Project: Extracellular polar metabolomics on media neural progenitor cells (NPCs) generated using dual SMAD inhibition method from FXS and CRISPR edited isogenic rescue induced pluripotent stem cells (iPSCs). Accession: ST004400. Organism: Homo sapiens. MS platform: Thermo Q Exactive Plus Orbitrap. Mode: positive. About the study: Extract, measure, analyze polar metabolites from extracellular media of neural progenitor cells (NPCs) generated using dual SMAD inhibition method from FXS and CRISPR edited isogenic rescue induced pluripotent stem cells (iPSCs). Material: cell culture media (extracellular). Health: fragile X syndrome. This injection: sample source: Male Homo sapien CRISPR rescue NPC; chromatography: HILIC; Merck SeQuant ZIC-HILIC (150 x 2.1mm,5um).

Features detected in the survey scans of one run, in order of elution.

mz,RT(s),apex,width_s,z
360.149,945,4.2e4,14,-
145.985,947,9.5e4,67,-
122.086,947,4.5e4,29,-
184.097,947,4.3e4,46,-
110.073,947,4.2e4,22,-
163.144,948,3.7e4,26,-
198.079,950,6.7e4,41,-
171.138,950,3.9e4,42,-
210.133,950,3.4e4,28,-
212.103,951,4.9e4,39,-
365.207,951,4.3e4,17,-
96.958,951,3.8e4,10,-
85.029,951,3.6e4,12,-
91.054,953,9.5e4,13,-
105.106,953,4.9e4,26,-
205.086,953,4.1e4,17,-
268.118,954,4.6e4,22,-
400.243,954,3.9e4,13,-
123.060,956,6.8e4,39,-
148.060,956,3.4e4,10,-
133.133,956,3.4e4,13,-
125.060,957,4.0e4,29,-
195.088,957,3.9e4,68,-
146.137,957,3.3e4,27,-
149.096,958,4.2e4,16,-
212.105,960,5.2e4,39,-
373.945,960,4.7e4,16,-
174.076,960,4.0e4,13,-
122.096,960,3.9e4,12,-
360.149,960,3.3e4,12,-
194.093,961,4.9e4,77,-
248.077,961,3.6e4,7,-
105.099,963,5.9e4,14,-
122.086,963,5.3e4,32,-
175.108,964,3.9e4,14,-
216.087,964,3.7e4,16,-
186.112,966,4.0e4,23,-
156.065,966,3.6e4,10,-
198.112,969,4.0e4,32,-
118.083,970,6.2e4,14,-
147.055,970,4.0e4,22,-
234.185,972,3.5e4,19,-
340.267,973,3.5e4,39,-
161.071,974,3.5e4,13,-
153.091,974,3.4e4,22,-
123.060,977,6.9e4,26,-
146.137,977,5.7e4,16,-
268.119,977,4.5e4,9,-
136.067,977,3.6e4,9,-
154.122,977,3.5e4,39,-
208.133,979,3.9e4,17,-
89.055,982,3.1e4,28,-
88.073,985,9.1e4,12,-
192.102,985,3.3e4,12,-
